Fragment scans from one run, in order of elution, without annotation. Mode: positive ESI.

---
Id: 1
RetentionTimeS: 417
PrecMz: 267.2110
moz: [139.0674, 147.1114, 151.1195, 161.0614, 162.0843, 167.0670, 175.0520, 177.0440, 189.0871, 190.9921, 194.9741, 203.0815, 205.0525, 206.0557, 207.0598, 219.0679, 223.0063, 233.0178, 234.0141, 235.0120, 235.9821, 244.8788, 247.0314, 248.0674, 249.0750, 249.2523, 250.1463, 251.1442]
ab: [23, 9, 10, 9, 10, 9, 12, 14, 15, 16, 32, 28, 26, 41, 56, 11, 25, 81, 16, 100, 12, 14, 84, 22, 19, 10, 12, 8]

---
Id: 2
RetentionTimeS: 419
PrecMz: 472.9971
moz: [249.0453, 251.1022, 277.2063, 281.1720, 295.0760, 297.0547, 299.0993, 307.1318, 309.1783, 325.1560, 327.1346, 355.1416, 367.1190, 373.1276, 383.2246, 385.1357, 411.1792, 417.1539, 419.2066, 425.1870, 435.2082, 436.2083, 437.2164, 438.1986, 453.1871, 454.2361, 455.1842, 456.1586]
ab: [11, 7, 8, 9, 9, 9, 7, 7, 7, 9, 13, 8, 8, 8, 7, 13, 8, 10, 11, 8, 47, 14, 39, 9, 100, 47, 76, 24]

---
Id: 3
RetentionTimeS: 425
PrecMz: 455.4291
moz: [227.1085, 237.1838, 261.1324, 279.1084, 281.1710, 295.0478, 297.1052, 309.1687, 339.1500, 355.0574, 367.1847, 385.1479, 393.2484, 395.1165, 401.2189, 403.1733, 408.2790, 409.2236, 419.2436, 420.2197, 421.2426, 425.1821, 427.3364, 436.2469, 437.2123, 438.2077, 439.0150, 439.2429]
ab: [5, 6, 6, 10, 9, 8, 6, 8, 10, 6, 9, 6, 6, 6, 14, 8, 7, 7, 35, 10, 10, 6, 5, 15, 100, 26, 9, 12]

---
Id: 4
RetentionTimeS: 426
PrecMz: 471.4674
moz: [241.1182, 259.0231, 265.0718, 280.1769, 281.1138, 299.1973, 313.0955, 319.1056, 325.1158, 337.2346, 339.3442, 343.1152, 361.0686, 373.2164, 379.2392, 399.1357, 415.1031, 417.1762, 425.2361, 427.1691, 435.2145, 436.2080, 437.2010, 443.2830, 452.2138, 453.2093, 454.1961, 455.2005]
ab: [6, 6, 6, 6, 6, 7, 8, 7, 13, 11, 6, 6, 6, 9, 6, 13, 6, 11, 7, 7, 46, 14, 24, 8, 19, 100, 40, 32]

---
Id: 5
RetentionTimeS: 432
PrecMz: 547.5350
moz: [232.9592, 292.9276, 299.9907, 300.9554, 301.9561, 333.0092, 342.0137, 359.1558, 359.9941, 360.9931, 362.0057, 380.0491, 392.9462, 402.0298, 404.0202, 420.0153, 420.9990, 422.0050, 460.0186, 461.0449, 482.9675, 486.9899, 489.0557, 520.0453, 527.9167, 528.2136, 529.1577, 531.1890]
ab: [2, 4, 3, 4, 3, 2, 7, 2, 35, 8, 20, 2, 3, 3, 2, 100, 15, 39, 5, 2, 2, 3, 2, 2, 2, 2, 5, 2]

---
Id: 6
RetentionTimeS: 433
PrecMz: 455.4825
moz: [235.1139, 241.1077, 253.0892, 265.1199, 277.2079, 279.1143, 281.1192, 283.2001, 291.1651, 297.0632, 309.1465, 315.1337, 321.0789, 327.1736, 349.1798, 367.1617, 390.1571, 391.2151, 401.1879, 409.2145, 418.1839, 419.1732, 421.2280, 425.1335, 436.2042, 437.2195, 438.2243, 439.2304]
ab: [9, 8, 8, 10, 9, 12, 10, 9, 14, 16, 7, 7, 7, 7, 7, 10, 9, 10, 10, 7, 12, 44, 19, 10, 29, 100, 36, 43]

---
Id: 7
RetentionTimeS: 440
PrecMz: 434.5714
moz: [318.3500, 334.2067, 336.2739, 338.2221, 339.2286, 353.1469, 356.2730, 362.2170, 363.2102, 380.2621, 381.2666, 382.2720, 397.7794, 398.2411, 399.2413, 399.8456, 415.7583, 416.2328, 416.7400, 417.2081, 417.5023, 418.2111]
ab: [1, 1, 2, 11, 3, 1, 4, 5, 1, 54, 19, 3, 1, 100, 23, 2, 2, 19, 1, 5, 1, 1]

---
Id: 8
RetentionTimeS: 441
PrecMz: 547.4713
moz: [232.9394, 268.0433, 282.0345, 292.9544, 299.9216, 301.9695, 333.0668, 360.0049, 361.0262, 361.9679, 401.9900, 420.0458, 421.0220, 422.0037, 460.0293, 461.1861, 486.9564, 487.1476, 488.0435, 488.9398, 503.1238, 504.0864, 510.0278, 519.1835, 528.1520, 529.2261, 530.1851, 531.2007]
ab: [4, 3, 5, 8, 3, 5, 4, 44, 7, 13, 5, 100, 20, 46, 5, 6, 11, 6, 4, 4, 18, 5, 4, 4, 9, 11, 10, 8]

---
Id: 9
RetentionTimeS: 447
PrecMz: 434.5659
moz: [256.2240, 318.2791, 334.2005, 335.3191, 336.2545, 337.1491, 338.2182, 339.2671, 351.1848, 355.2608, 356.2870, 357.2356, 362.2375, 368.3137, 373.1851, 380.2620, 381.2374, 387.1406, 388.1700, 389.1655, 397.2887, 398.2651, 399.2562, 415.2251, 416.2185, 416.3127, 417.1850, 418.1333]
ab: [3, 4, 3, 8, 4, 4, 10, 3, 3, 8, 7, 3, 6, 6, 3, 90, 31, 3, 4, 2, 52, 100, 26, 17, 25, 4, 9, 4]

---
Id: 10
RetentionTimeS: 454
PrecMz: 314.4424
moz: [109.1329, 110.1463, 110.8972, 121.0843, 123.0108, 128.0199, 135.0455, 136.9970, 137.1791, 149.0696, 159.1469, 221.0947, 224.9707, 231.0224, 233.0359, 250.1894, 251.2483, 252.0530, 261.2499, 268.2369, 269.1932, 269.3141, 270.0822, 271.2664, 278.2407, 279.1154, 296.2222, 297.2393]
ab: [2, 3, 1, 5, 3, 2, 4, 5, 1, 4, 2, 2, 1, 3, 3, 58, 6, 2, 3, 100, 14, 2, 1, 4, 3, 2, 96, 19]

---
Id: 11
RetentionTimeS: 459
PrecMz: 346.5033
moz: [264.2639, 282.2905, 283.3085, 310.2849, 311.2460, 328.2685, 329.2793]
ab: [1, 5, 1, 13, 3, 100, 20]

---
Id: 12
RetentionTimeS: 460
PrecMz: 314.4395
moz: [107.0928, 108.0731, 109.0691, 135.1531, 149.0912, 151.1712, 191.1950, 220.9595, 225.1218, 233.2530, 250.2409, 251.2134, 261.2342, 265.2029, 266.2750, 267.2300, 268.2399, 269.2172, 278.1435, 296.1828, 296.3134, 297.2220, 298.9925]
ab: [2, 1, 3, 3, 2, 2, 2, 1, 2, 6, 61, 8, 1, 1, 2, 3, 100, 6, 1, 66, 8, 7, 2]

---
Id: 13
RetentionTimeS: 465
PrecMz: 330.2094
moz: [231.1527, 241.1873, 266.2463, 267.2360, 268.2951, 284.2378, 285.2446, 294.2333, 312.1951, 313.1854]
ab: [2, 4, 46, 8, 3, 100, 16, 3, 41, 6]

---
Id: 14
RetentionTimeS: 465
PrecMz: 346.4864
moz: [264.2672, 282.2448, 283.2738, 298.2454, 300.2485, 310.2654, 311.2891, 326.3507, 327.3179, 328.2486, 328.8366, 329.2420]
ab: [1, 5, 1, 1, 1, 12, 3, 4, 2, 100, 1, 27]

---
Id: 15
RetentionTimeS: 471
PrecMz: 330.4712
moz: [107.0572, 175.1434, 231.1857, 232.2373, 241.2247, 266.2438, 267.2343, 268.2371, 282.2235, 284.2299, 285.2207, 294.2191, 310.2011, 311.2144, 312.1984, 313.2199, 314.2531]
ab: [1, 1, 1, 1, 5, 43, 8, 3, 2, 100, 17, 3, 3, 2, 39, 10, 7]

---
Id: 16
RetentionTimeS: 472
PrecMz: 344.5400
moz: [195.0924, 241.1754, 242.2165, 245.1818, 255.2582, 263.1813, 273.2341, 280.2676, 281.2271, 282.2792, 291.1514, 292.1448, 298.2545, 299.2665, 308.2144, 309.1995, 310.1852, 326.2335, 327.2197, 328.1794]
ab: [3, 11, 1, 2, 2, 1, 2, 35, 14, 7, 5, 2, 57, 8, 4, 7, 1, 100, 22, 3]

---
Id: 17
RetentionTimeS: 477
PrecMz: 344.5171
moz: [195.1390, 240.2226, 241.2121, 245.1631, 273.1713, 280.2382, 281.2226, 282.2971, 283.3211, 291.2628, 298.2347, 299.2600, 308.2260, 309.1842, 310.2791, 326.2514, 327.2509, 328.2781]
ab: [3, 3, 8, 2, 2, 34, 12, 9, 1, 3, 47, 6, 6, 4, 3, 100, 18, 14]

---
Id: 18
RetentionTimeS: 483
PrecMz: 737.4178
moz: [368.3150, 369.3994, 386.4362, 453.3184, 471.2597, 485.3270, 495.3047, 513.2965, 605.4238, 655.3293, 656.3193, 666.3921, 673.0936, 673.4323, 674.3726, 683.3932, 684.3152, 684.5445, 691.3685, 692.3959, 701.3896, 702.3634, 705.9753, 717.3846, 719.4193, 719.9028, 720.3708, 725.9683]
ab: [7, 3, 3, 1, 2, 1, 1, 3, 2, 4, 3, 1, 2, 5, 5, 25, 9, 3, 3, 2, 72, 28, 1, 2, 100, 3, 35, 1]

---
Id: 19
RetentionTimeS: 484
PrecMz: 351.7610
moz: [119.1153, 150.1157, 150.9283, 163.2049, 195.0621, 222.2650, 237.0329, 249.1086, 251.0579, 266.2092, 277.1716, 278.2014, 281.1089, 290.2506, 291.1495, 305.0725, 308.2062, 315.1637, 327.8969, 332.1409, 333.1162, 334.1521, 335.1471, 336.8388, 340.8031]
ab: [25, 23, 23, 26, 45, 23, 23, 28, 33, 26, 60, 27, 17, 41, 17, 41, 23, 24, 17, 33, 100, 34, 52, 19, 18]

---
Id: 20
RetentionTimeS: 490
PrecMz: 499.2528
moz: [189.0403, 203.0801, 207.0891, 235.0940, 236.0968, 247.0572, 265.0466, 273.1360, 275.1133, 285.1741, 286.0934, 345.1908, 393.2002, 403.1243, 405.1512, 409.2078, 435.1810, 437.1343, 453.1729, 454.1674, 455.2230, 463.1936, 479.3259, 480.2787, 481.1809, 482.1862, 483.1232, 485.8314]
ab: [5, 13, 7, 74, 9, 9, 7, 4, 5, 7, 4, 4, 5, 3, 4, 11, 7, 8, 100, 32, 14, 8, 8, 6, 66, 19, 6, 4]

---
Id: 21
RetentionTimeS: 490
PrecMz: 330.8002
moz: [107.0033, 133.0225, 172.1600, 189.2005, 231.1777, 241.1977, 249.1897, 266.2335, 267.2203, 268.2766, 269.2382, 277.2251, 284.2531, 285.2281, 294.2237, 295.2559, 296.2094, 298.2324, 311.1470, 312.1982, 313.1602, 314.2319, 314.8996, 320.8038, 329.0942]
ab: [2, 1, 1, 2, 2, 6, 2, 48, 12, 4, 2, 1, 100, 23, 3, 2, 3, 4, 2, 52, 10, 17, 1, 2, 1]

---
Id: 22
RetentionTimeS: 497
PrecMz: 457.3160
moz: [139.0449, 157.0651, 189.0858, 205.0963, 233.1038, 235.1168, 236.1227, 309.1296, 323.0872, 324.1107, 335.1471, 339.1966, 355.0627, 363.1549, 381.1507, 399.1450, 401.1719, 402.1166, 413.2040, 414.1550, 419.2466, 421.2058, 422.2817, 437.2336, 438.2596, 439.2523, 440.2772, 441.3387]
ab: [11, 13, 9, 7, 27, 76, 12, 7, 15, 7, 8, 8, 9, 16, 12, 8, 33, 7, 40, 8, 10, 13, 10, 35, 33, 52, 100, 16]

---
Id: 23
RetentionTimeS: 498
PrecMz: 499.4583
moz: [203.1062, 206.9951, 235.0944, 236.1944, 247.0974, 265.0507, 315.1483, 368.1727, 410.1929, 435.2036, 438.2811, 440.0756, 453.2221, 454.1591, 455.1458, 456.2528, 462.0191, 463.2029, 464.2574, 465.0271, 467.2234, 479.1455, 480.2052, 481.1511, 482.2162, 483.2238, 488.7050, 489.2433]
ab: [18, 8, 77, 12, 6, 8, 6, 6, 6, 8, 8, 7, 56, 19, 24, 8, 6, 17, 15, 7, 7, 10, 54, 100, 58, 15, 6, 8]

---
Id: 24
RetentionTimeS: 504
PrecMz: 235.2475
moz: [105.0526, 117.0266, 118.9848, 131.1012, 133.0719, 135.0370, 138.9717, 141.0490, 147.1527, 149.0774, 151.0439, 157.1026, 159.1088, 161.1009, 165.0306, 167.0189, 175.0890, 176.0862, 177.0995, 179.0743, 185.0641, 189.0868, 191.1041, 193.0800, 202.0962, 203.0740, 207.0750, 217.0715]
ab: [5, 5, 2, 9, 5, 5, 3, 6, 8, 2, 3, 9, 85, 8, 3, 2, 34, 29, 5, 6, 26, 42, 100, 7, 2, 51, 24, 21]

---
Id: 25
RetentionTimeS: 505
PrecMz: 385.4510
moz: [133.0665, 145.0993, 161.0947, 177.1419, 185.1146, 199.1343, 201.1287, 203.1516, 213.1532, 215.1430, 231.1151, 233.1023, 255.1573, 257.1282, 265.0955, 267.1422, 275.1563, 285.1949, 291.1218, 293.1701, 321.1897, 326.2682, 337.2058, 339.2501, 349.2004, 350.2355, 367.2128, 368.2118]
ab: [9, 9, 10, 9, 14, 10, 17, 11, 12, 20, 23, 9, 14, 12, 10, 12, 9, 10, 10, 11, 24, 10, 15, 17, 37, 9, 100, 33]

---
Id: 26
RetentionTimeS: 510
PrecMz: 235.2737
moz: [105.1164, 117.0830, 119.0947, 131.0988, 133.0971, 135.0924, 139.0711, 141.0520, 144.1074, 147.1332, 149.0981, 151.0793, 157.0965, 159.1246, 161.0539, 165.0399, 167.0764, 175.0899, 176.1236, 179.0754, 185.0644, 189.1152, 191.1046, 193.0775, 203.0865, 205.0466, 207.1188, 217.0924]
ab: [3, 3, 7, 11, 3, 5, 2, 4, 4, 20, 4, 6, 16, 81, 8, 3, 2, 37, 29, 9, 17, 56, 100, 3, 50, 2, 29, 19]

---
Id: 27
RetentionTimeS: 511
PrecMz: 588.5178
moz: [227.1025, 227.9930, 228.9733, 254.0392, 268.0349, 274.0422, 286.0740, 287.0042, 288.0745, 300.0775, 314.0611, 314.9948, 332.0720, 333.0517, 334.1050, 526.2310, 570.2875, 571.2946, 572.3491]
ab: [1, 10, 1, 3, 4, 1, 17, 3, 2, 1, 5, 1, 100, 19, 2, 2, 81, 30, 5]

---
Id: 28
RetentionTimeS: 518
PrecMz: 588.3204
moz: [216.1581, 228.0597, 235.1290, 237.0689, 254.0506, 286.0419, 286.9767, 290.9980, 292.9042, 300.0099, 314.0618, 332.0399, 333.0931, 352.0093, 353.0546, 353.9682, 369.9423, 372.0824, 373.9882, 374.7358, 375.2882, 406.2083, 526.2708, 540.1501, 569.4263, 570.2886, 571.2487, 572.3840]
ab: [3, 10, 8, 4, 6, 16, 4, 16, 4, 5, 4, 94, 17, 6, 10, 11, 4, 8, 3, 6, 4, 8, 4, 3, 4, 100, 31, 7]

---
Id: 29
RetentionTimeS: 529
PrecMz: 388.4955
moz: [264.2947, 282.2734, 310.2487, 311.3067, 328.2496, 329.2466, 330.2830, 342.1725, 343.2686, 370.2602, 371.3548]
ab: [1, 4, 15, 3, 100, 20, 2, 2, 1, 5, 1]

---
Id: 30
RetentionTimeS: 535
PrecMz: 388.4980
moz: [264.1605, 282.2209, 310.2555, 311.2040, 328.2612, 329.2520, 330.2944, 342.3284, 370.2821, 371.1610]
ab: [1, 2, 13, 3, 100, 17, 2, 1, 4, 2]

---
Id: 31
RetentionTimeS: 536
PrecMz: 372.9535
moz: [111.0989, 141.1358, 199.1156, 223.1279, 268.2141, 269.2202, 270.1843, 273.2321, 293.0258, 296.2569, 301.2899, 308.2737, 309.2471, 310.2967, 314.2143, 319.2560, 320.2672, 326.2632, 327.2129, 327.3894, 328.2160, 336.2622, 337.2272, 337.8402, 353.1374, 354.2496, 355.2446, 356.2708]
ab: [1, 3, 1, 2, 3, 6, 1, 2, 3, 5, 2, 30, 14, 4, 62, 4, 1, 45, 6, 5, 2, 3, 5, 1, 1, 100, 19, 6]

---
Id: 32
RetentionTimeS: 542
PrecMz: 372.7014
moz: [216.9973, 223.1629, 250.1634, 254.0844, 268.2576, 269.2327, 270.3143, 273.1570, 296.2192, 308.3358, 309.3055, 310.2454, 311.1003, 312.2582, 313.0837, 314.2179, 319.1870, 320.2645, 326.2988, 327.3499, 328.2628, 336.2247, 337.2963, 338.3145, 353.1558, 354.2567, 355.2465, 356.2348]
ab: [1, 3, 2, 2, 95, 28, 3, 2, 6, 43, 11, 12, 3, 4, 1, 62, 3, 2, 45, 12, 2, 2, 6, 3, 4, 100, 26, 2]

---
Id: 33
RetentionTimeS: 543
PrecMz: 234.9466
moz: [105.1072, 117.0732, 119.1508, 131.0804, 133.1248, 134.8979, 144.0578, 147.0780, 151.0629, 157.0905, 159.1203, 161.0838, 162.0810, 164.9903, 174.0451, 175.0890, 176.0625, 179.0561, 185.0687, 189.0926, 191.0770, 192.9733, 193.1452, 203.0586, 204.9842, 207.0480, 217.0399, 217.9836]
ab: [5, 6, 8, 24, 9, 5, 10, 27, 7, 27, 96, 7, 6, 5, 8, 59, 25, 8, 38, 71, 100, 10, 7, 53, 7, 26, 25, 7]

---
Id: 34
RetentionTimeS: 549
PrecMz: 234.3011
moz: [129.0530, 131.0839, 136.8340, 137.1499, 139.0663, 144.9962, 145.9596, 149.1547, 159.0855, 162.0218, 175.9594, 177.0924, 190.8970, 192.1900, 192.8967, 197.0844, 202.9998, 203.2199, 205.1187, 219.1472, 223.0528]
ab: [29, 39, 27, 43, 65, 30, 61, 34, 51, 66, 32, 29, 47, 70, 46, 47, 100, 34, 99, 42, 30]

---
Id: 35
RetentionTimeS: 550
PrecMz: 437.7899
moz: [168.9526, 191.0444, 233.0491, 241.2347, 277.0109, 298.1970, 303.0635, 304.0889, 333.1069, 337.1313, 344.2394, 345.2851, 349.1593, 365.1552, 376.2468, 377.2369, 379.2801, 390.1170, 393.1918, 395.1229, 403.1851, 407.2636, 409.1975, 410.2869, 419.2363, 419.9480, 420.3898, 421.2364]
ab: [5, 4, 7, 4, 6, 8, 100, 12, 5, 4, 9, 4, 4, 5, 7, 4, 36, 4, 6, 9, 4, 5, 6, 4, 19, 4, 34, 50]

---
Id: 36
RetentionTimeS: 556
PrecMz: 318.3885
moz: [112.0842, 211.1841, 247.1872, 253.2980, 264.2826, 265.0836, 266.1837, 270.2529, 271.2383, 282.2721, 283.3021, 300.2639, 301.2380]
ab: [2, 3, 1, 4, 4, 3, 1, 6, 2, 69, 11, 100, 20]

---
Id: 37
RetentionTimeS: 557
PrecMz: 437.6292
moz: [207.1487, 225.0665, 252.1660, 261.1265, 263.1505, 265.1295, 267.1464, 277.0388, 279.1306, 281.1686, 283.1185, 291.1270, 295.0624, 303.0745, 304.0912, 374.2534, 390.2571, 391.2783, 392.2432, 401.1894, 402.1882, 403.2464, 408.2691, 409.2584, 410.2233, 419.2164, 420.3187, 421.2719]
ab: [10, 37, 9, 8, 12, 41, 9, 20, 10, 18, 28, 10, 15, 44, 11, 10, 15, 23, 10, 34, 18, 13, 8, 15, 14, 100, 56, 30]

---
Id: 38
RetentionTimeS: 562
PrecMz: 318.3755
moz: [120.1115, 149.0673, 173.0791, 211.0977, 215.1720, 243.2654, 252.1427, 254.1748, 264.2196, 265.2109, 270.2131, 271.1707, 272.1471, 281.1592, 282.2560, 283.0453, 283.2998, 285.0908, 286.1844, 296.1783, 297.0232, 298.2093, 299.0585, 299.2175, 300.2419, 301.2491, 307.1154, 310.6791]
ab: [2, 2, 2, 4, 2, 3, 3, 2, 4, 7, 8, 13, 3, 2, 68, 4, 2, 6, 3, 2, 2, 27, 5, 4, 100, 8, 2, 6]

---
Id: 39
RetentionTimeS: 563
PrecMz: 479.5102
moz: [245.0175, 246.0185, 247.0551, 257.0449, 258.0392, 418.3037, 420.2418, 421.2884, 422.1788, 435.2647, 461.2521, 462.1283, 469.2418]
ab: [100, 18, 1, 18, 3, 1, 4, 2, 1, 2, 2, 3, 1]

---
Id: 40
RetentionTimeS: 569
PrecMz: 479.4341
moz: [203.0064, 244.9922, 246.0373, 257.0457, 258.0501, 272.0302, 363.1490, 377.1141, 380.2631, 382.2924, 405.1342, 418.1511, 418.4764, 419.2508, 420.2473, 421.2761, 429.0351, 434.2418, 435.1998, 436.2113, 442.2795, 443.2449, 444.2496, 460.2287, 461.2015, 462.2718, 462.8228, 463.2897]
ab: [11, 100, 23, 26, 9, 4, 4, 4, 4, 3, 3, 6, 4, 5, 10, 3, 3, 10, 16, 6, 3, 3, 17, 12, 12, 22, 4, 10]

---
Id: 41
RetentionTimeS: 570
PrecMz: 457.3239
moz: [151.0581, 159.0774, 179.0334, 189.1802, 191.0773, 193.1729, 207.1590, 217.1590, 222.9206, 235.0909, 236.0160, 287.1762, 344.2719, 346.2784, 373.0012, 394.3207, 395.3578, 396.3018, 410.1818, 413.1289, 420.2152, 421.2106, 422.3008, 424.2722, 437.2878, 438.2704, 439.2117, 440.2466]
ab: [9, 7, 7, 8, 6, 6, 11, 6, 6, 100, 11, 6, 28, 6, 6, 7, 8, 6, 9, 19, 10, 14, 20, 7, 28, 90, 75, 65]

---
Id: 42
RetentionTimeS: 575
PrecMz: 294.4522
moz: [107.0779, 109.1108, 117.0711, 119.0565, 121.0697, 122.1289, 127.1134, 135.0534, 147.1301, 149.0446, 157.1362, 161.1723, 177.0582, 197.1055, 200.9236, 210.1334, 219.1232, 223.1092, 237.0667, 239.1528, 257.2007, 259.2691, 264.2302, 265.0534, 266.9282, 275.1583, 276.2379, 277.0598]
ab: [6, 8, 10, 10, 9, 6, 7, 7, 12, 13, 6, 7, 13, 8, 8, 7, 8, 6, 6, 15, 10, 7, 14, 9, 6, 100, 33, 22]

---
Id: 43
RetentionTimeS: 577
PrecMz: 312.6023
moz: [107.0559, 135.0238, 142.9442, 187.0442, 234.1265, 242.0074, 259.1658, 265.1995, 266.2088, 266.9514, 267.1797, 268.3360, 274.9398, 275.1741, 276.1713, 277.2226, 283.0718, 293.1872, 294.1882, 294.7561, 295.2227, 296.2071, 303.1156]
ab: [2, 2, 6, 2, 2, 2, 7, 6, 5, 3, 2, 9, 2, 6, 4, 6, 2, 100, 63, 2, 20, 6, 2]

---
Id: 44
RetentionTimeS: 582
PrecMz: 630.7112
moz: [228.0357, 253.9690, 268.0746, 282.0219, 286.0681, 287.0538, 300.1331, 314.0326, 332.0621, 333.0543, 334.0629, 538.2159, 568.3399, 570.3069, 571.2888, 572.3037, 588.3232, 589.2684, 589.4839, 612.2719, 615.3934]
ab: [2, 2, 3, 1, 8, 2, 2, 4, 51, 9, 3, 1, 2, 100, 46, 8, 8, 3, 1, 2, 4]

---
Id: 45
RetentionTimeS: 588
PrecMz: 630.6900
moz: [199.0844, 228.0286, 254.0212, 255.1157, 286.0275, 287.0533, 296.0790, 313.9678, 316.2899, 332.0523, 333.0822, 337.0583, 396.3030, 401.1776, 569.2372, 570.2755, 571.2766, 572.2350, 588.2428, 589.1835, 590.1638, 595.1906, 607.5245, 611.3040, 612.3063, 613.2477, 614.2419, 620.0162]
ab: [2, 3, 4, 2, 7, 1, 1, 2, 2, 51, 14, 3, 2, 3, 1, 100, 41, 9, 6, 2, 2, 2, 2, 6, 6, 6, 1, 2]

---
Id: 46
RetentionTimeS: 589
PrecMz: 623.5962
moz: [233.1419, 251.0803, 268.2664, 314.2506, 331.2639, 369.1001, 370.0469, 383.0218, 423.1271, 424.0923, 441.1353, 477.1921, 478.1286, 495.1728, 546.4410, 551.1948, 552.2399, 553.2297, 564.3015, 564.4803, 569.1537, 570.1395, 587.0221, 588.2852, 604.1992, 606.1989, 606.4169, 607.2786]
ab: [18, 15, 19, 18, 8, 56, 11, 8, 100, 9, 18, 35, 22, 54, 25, 85, 12, 10, 29, 9, 80, 18, 13, 20, 10, 8, 10, 12]

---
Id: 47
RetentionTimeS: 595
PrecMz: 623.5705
moz: [233.1027, 351.0902, 369.0942, 374.2796, 423.1824, 477.2815, 495.1508, 541.2249, 542.3151, 551.1595, 552.1749, 559.2721, 560.2701, 562.3035, 564.3513, 569.2103, 570.1426, 573.2520, 574.2972, 588.2806, 590.2220, 591.2822, 592.2850, 604.2413, 604.9974, 605.2360, 606.2601, 607.2803]
ab: [16, 9, 16, 10, 30, 15, 15, 16, 9, 29, 10, 100, 32, 14, 19, 32, 9, 17, 9, 10, 12, 61, 20, 61, 14, 40, 28, 20]

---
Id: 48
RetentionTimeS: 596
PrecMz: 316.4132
moz: [135.0688, 151.1779, 159.0279, 211.2101, 241.1964, 250.2244, 251.2466, 252.2466, 255.2874, 263.2061, 268.2108, 269.1678, 270.2463, 271.1860, 295.9549, 296.2669, 297.2753, 298.2618, 299.2415, 313.9281]
ab: [1, 2, 2, 1, 1, 3, 2, 30, 1, 1, 10, 3, 56, 3, 1, 10, 8, 100, 9, 2]

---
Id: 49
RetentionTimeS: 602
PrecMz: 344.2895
moz: [109.1055, 131.0531, 233.0522, 233.2563, 234.2689, 239.2217, 240.2072, 268.2238, 270.2734, 278.1484, 278.3083, 280.1245, 282.2530, 283.2166, 296.2614, 297.2239, 298.1721, 300.3044, 301.2068, 308.2704, 314.2281, 315.2352, 316.2107, 324.2376, 325.1933, 326.2629, 327.2650, 333.2407]
ab: [2, 3, 3, 4, 4, 2, 2, 5, 4, 2, 2, 2, 17, 4, 16, 3, 2, 44, 8, 3, 100, 21, 2, 23, 5, 33, 7, 2]

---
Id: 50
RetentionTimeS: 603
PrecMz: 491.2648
moz: [237.1390, 255.0674, 257.0891, 258.0975, 269.0945, 367.1430, 369.3443, 385.1792, 391.2340, 411.2769, 428.3362, 429.3171, 430.3198, 431.3614, 432.2556, 437.2298, 443.3468, 444.3854, 445.2146, 446.3026, 448.3060, 455.1822, 471.2801, 472.2567, 473.2569, 474.3006, 475.3475, 489.2827]
ab: [2, 3, 38, 5, 5, 3, 4, 3, 2, 6, 11, 100, 25, 2, 3, 2, 5, 2, 6, 6, 3, 6, 11, 15, 16, 13, 3, 7]

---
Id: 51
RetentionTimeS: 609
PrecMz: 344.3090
moz: [120.0985, 122.9913, 163.0241, 186.2106, 238.1469, 244.9755, 268.1782, 270.2773, 278.2489, 279.1981, 282.1902, 296.2330, 297.2676, 298.1985, 300.3051, 301.1449, 307.0561, 310.1919, 314.2430, 315.2574, 316.8034, 323.8376, 324.1997, 325.1865, 326.2174, 327.0218, 328.2448, 333.3296]
ab: [10, 6, 11, 10, 5, 7, 14, 4, 15, 7, 17, 31, 13, 12, 31, 5, 5, 5, 100, 21, 6, 5, 63, 11, 52, 10, 9, 11]

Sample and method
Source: Fungi
Instrument: amaZon X
Preparation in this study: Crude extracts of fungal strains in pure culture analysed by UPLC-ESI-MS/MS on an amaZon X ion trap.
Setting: root endosphere isolate
Material: crude extract of pure fungal culture
Method: UPLC-ESI-MS/MS, amaZon X
Data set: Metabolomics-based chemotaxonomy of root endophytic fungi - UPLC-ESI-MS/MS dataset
